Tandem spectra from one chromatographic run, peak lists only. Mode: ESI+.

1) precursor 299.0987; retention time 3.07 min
127.0126/4
195.0456/42
211.0396/4
213.0567/85
214.0616/5
299.0982/100

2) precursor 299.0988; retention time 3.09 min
98.9493/5
113.0355/3
124.9675/7
127.0128/4
135.0960/3
142.9796/8
160.9930/5
163.0241/2
169.0046/6
179.0042/2
189.0716/3
195.0441/50
195.0983/3
196.0475/3
202.9802/3
211.0410/7
211.0993/2
213.0563/71
214.0575/6
217.0682/3
283.0670/3
297.0798/7
297.1519/4
299.0974/100

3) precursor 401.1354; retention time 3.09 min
98.9483/3
121.0083/4
127.0117/4
143.0110/4
159.0289/5
163.0228/3
167.0108/2
168.0343/4
195.0447/26
196.0500/2
197.0396/4
211.0766/3
213.0570/9
215.0620/2
224.0668/3
227.0446/2
227.0740/3
229.0234/4
229.0522/79
230.0570/5
247.0325/3
255.0698/5
257.0847/12
281.0875/17
283.0819/4
297.0834/7
297.1191/23
299.1009/6
315.0945/56
316.0982/8
401.1351/100

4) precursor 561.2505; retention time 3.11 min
113.0342/2
131.0466/2
153.0308/4
171.0426/6
239.1116/1
241.0538/2
247.0348/1
283.1028/21
284.1060/3
301.1146/30
302.1166/4
325.1172/2
326.1197/1
371.1236/2
371.1624/1
413.1722/18
414.1771/4
431.1835/20
432.1869/4
433.1920/1
499.2466/2
561.2500/100

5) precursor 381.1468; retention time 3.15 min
104.0440/4
155.0488/8
173.0611/3
190.0889/4
194.0606/100
195.0450/13
213.0565/21
280.1029/77
281.1064/4
299.0985/34

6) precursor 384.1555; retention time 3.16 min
194.0605/100
195.0455/16
213.0565/22
280.1031/71
281.1060/8
299.0992/29
300.1024/4
384.1552/67

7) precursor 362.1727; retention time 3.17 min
69.0022/84
86.0311/38
87.0155/65
95.0180/6
104.0430/57
116.9587/8
124.0155/15
124.9687/6
143.0481/7
155.0491/49
156.0540/5
157.0635/6
160.9943/6
163.0193/22
163.0545/20
165.0104/13
172.0748/13
173.0637/17
176.9986/10
187.0078/5
189.0420/6
190.0898/10
219.0490/21
220.0529/7
229.9718/7
237.0611/6
247.0316/7
248.9898/7
265.9998/7
266.9997/9
275.0105/32
293.0226/49
311.0334/84
312.0421/7
329.0439/100
330.0453/11

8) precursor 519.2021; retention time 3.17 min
113.0347/6
131.0471/4
153.0308/5
195.0457/7
213.0567/13
219.0498/3
243.0690/17
257.0852/19
281.0888/3
283.1027/22
284.1037/3
299.0990/34
300.1018/4
329.1105/44
330.1146/7
385.1382/4
387.1553/19
388.1593/4
413.1718/14
414.1764/3
415.1505/28
416.1535/7
517.2227/75
519.2016/100

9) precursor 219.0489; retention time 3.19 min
73.0330/5
87.0149/15
88.0476/5
91.0271/8
107.0222/14
115.0500/7
117.0456/8
119.0229/4
119.0605/4
121.0041/100
121.0397/4
122.0057/9
127.0299/8
131.0255/5
133.0413/4
133.0750/6
135.0198/31
135.0594/4
145.0423/7
147.0228/6
148.0318/7
149.0024/16
149.0398/4
155.0382/6
163.0176/51
163.0548/25
164.0227/6
167.0158/5
173.0390/11
176.0280/5
176.9977/30
177.0332/9
191.0485/4
200.1869/4
201.0340/14
219.0479/4

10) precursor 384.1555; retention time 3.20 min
194.0605/100
195.0449/11
195.0622/9
213.0564/18
280.1027/71
281.1049/9
299.0988/30
300.1014/4
384.1557/80

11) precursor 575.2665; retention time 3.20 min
113.0342/3
150.0220/2
171.0455/5
213.0585/6
224.0638/3
229.0253/5
229.0510/2
241.0600/3
247.0353/4
252.0284/2
273.0518/2
283.1042/15
297.1208/28
298.1199/5
299.0988/9
300.1088/4
301.0519/2
301.1151/28
302.1161/5
317.0814/3
339.0670/2
343.1287/22
344.1273/3
345.1227/2
357.1428/10
359.0931/2
371.1263/2
385.1396/5
427.1883/31
428.1905/3
429.1685/7
431.1838/19
432.1872/6
515.2032/7
573.2510/32
575.2652/100

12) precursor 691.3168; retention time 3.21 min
113.0347/1
131.0468/3
153.0306/1
171.0433/1
243.1072/1
283.1036/8
284.1069/1
301.1151/7
302.1172/1
343.1289/1
357.1444/2
371.1212/1
413.1720/11
414.1764/2
431.1835/14
432.1870/3
447.1494/1
543.2397/7
544.2446/2
545.2437/1
561.2499/7
562.2524/2
689.3029/1
691.3160/100

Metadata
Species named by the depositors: Several mushrooms species
Acquired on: impact HD
Material: mushroom fruiting body tissue
Extract: methanol
Setting: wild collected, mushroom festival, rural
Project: Mount Pisgah Mushrooms 2019 Samples
